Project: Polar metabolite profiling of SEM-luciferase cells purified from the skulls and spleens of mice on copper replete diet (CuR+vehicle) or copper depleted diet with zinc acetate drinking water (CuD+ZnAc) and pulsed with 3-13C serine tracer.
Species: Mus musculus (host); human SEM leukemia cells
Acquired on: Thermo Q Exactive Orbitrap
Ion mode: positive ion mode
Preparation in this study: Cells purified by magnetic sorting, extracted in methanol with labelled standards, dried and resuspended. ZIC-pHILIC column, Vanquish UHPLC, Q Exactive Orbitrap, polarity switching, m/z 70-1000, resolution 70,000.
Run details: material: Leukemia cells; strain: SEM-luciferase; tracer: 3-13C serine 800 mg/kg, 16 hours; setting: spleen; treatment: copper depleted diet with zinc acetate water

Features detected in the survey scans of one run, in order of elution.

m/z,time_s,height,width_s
252.987,623,8.0e5,14
350.055,623,4.8e5,58
231.007,623,4.2e5,12
303.071,623,3.5e5,14
403.063,623,1.5e5,21
268.959,623,1.5e5,14
184.081,623,1.3e5,6
459.048,623,1.3e5,20
287.030,623,1.2e5,13
172.096,623,9.7e4,15
554.044,623,9.0e4,6
730.030,624,1.6e5,9
241.062,624,1.3e5,18
346.108,624,1.2e5,10
811.572,624,1.0e5,20
155.044,624,9.7e4,9
230.170,624,9.5e4,38
224.125,624,9.1e4,19
708.048,625,4.4e5,14
610.992,625,2.3e5,10
650.434,625,1.4e5,46
210.074,625,1.0e5,7
191.065,627,2.9e5,17
186.015,627,2.4e5,16
258.053,627,1.3e5,14
227.063,628,1.3e5,12
165.018,628,1.2e5,13
228.119,628,9.4e4,7
244.148,628,8.8e4,7
365.064,629,4.9e5,24
97.028,629,3.8e5,21
604.983,629,1.4e5,10
709.051,629,1.2e5,5
109.101,629,1.1e5,23
567.028,630,7.5e5,13
473.235,630,1.6e5,58
292.972,630,1.5e5,14
403.096,630,1.3e5,24
758.537,630,1.2e5,32
419.091,630,1.2e5,17
186.112,630,1.1e5,18
210.111,630,1.0e5,25
216.193,630,9.1e4,23
734.028,631,1.5e5,7
124.058,631,9.0e4,8
164.127,632,1.7e5,64
274.964,632,1.3e5,16
333.079,632,1.2e5,8
512.383,632,1.2e5,38
185.164,632,8.9e4,8
291.120,633,1.1e6,12
648.988,633,8.5e5,14
423.017,633,7.5e5,17
759.944,633,3.1e5,15
545.994,633,2.2e5,16
672.956,633,1.9e5,14
789.588,633,1.4e5,44
768.936,633,1.3e5,7
381.083,633,1.2e5,51
353.308,633,1.2e5,97
282.123,633,1.1e5,22
746.572,633,9.6e4,18
670.956,635,9.3e5,14
152.056,635,5.1e5,16
524.996,635,3.8e5,13
396.373,635,3.0e5,338
529.896,635,2.4e5,12
381.063,635,1.7e5,22
567.935,635,1.3e5,16
307.021,635,1.2e5,16
330.250,635,1.1e5,6
192.137,635,1.1e5,14
184.132,635,1.1e5,10
262.043,636,8.4e5,29
382.059,636,5.2e5,24
649.897,636,2.8e5,21
97.027,636,1.8e5,28
82.013,636,1.6e5,20
165.070,636,1.3e5,9
165.113,636,1.2e5,65
295.142,636,9.5e4,22
345.065,636,8.8e4,15
725.892,637,2.8e5,15
328.096,637,1.3e5,135
449.979,637,1.2e5,10
154.086,637,1.2e5,30
721.966,637,1.2e5,8
432.362,637,1.1e5,14
224.125,637,1.1e5,13
294.106,637,1.0e5,17
574.995,637,8.7e4,8
349.058,638,6.6e5,24
270.140,638,4.6e5,17
933.948,638,3.9e5,12
545.925,638,3.0e5,15
548.963,638,3.0e5,14
567.894,638,2.9e5,16
671.959,638,2.8e5,14
125.037,638,2.7e5,16
956.977,638,2.5e5,10
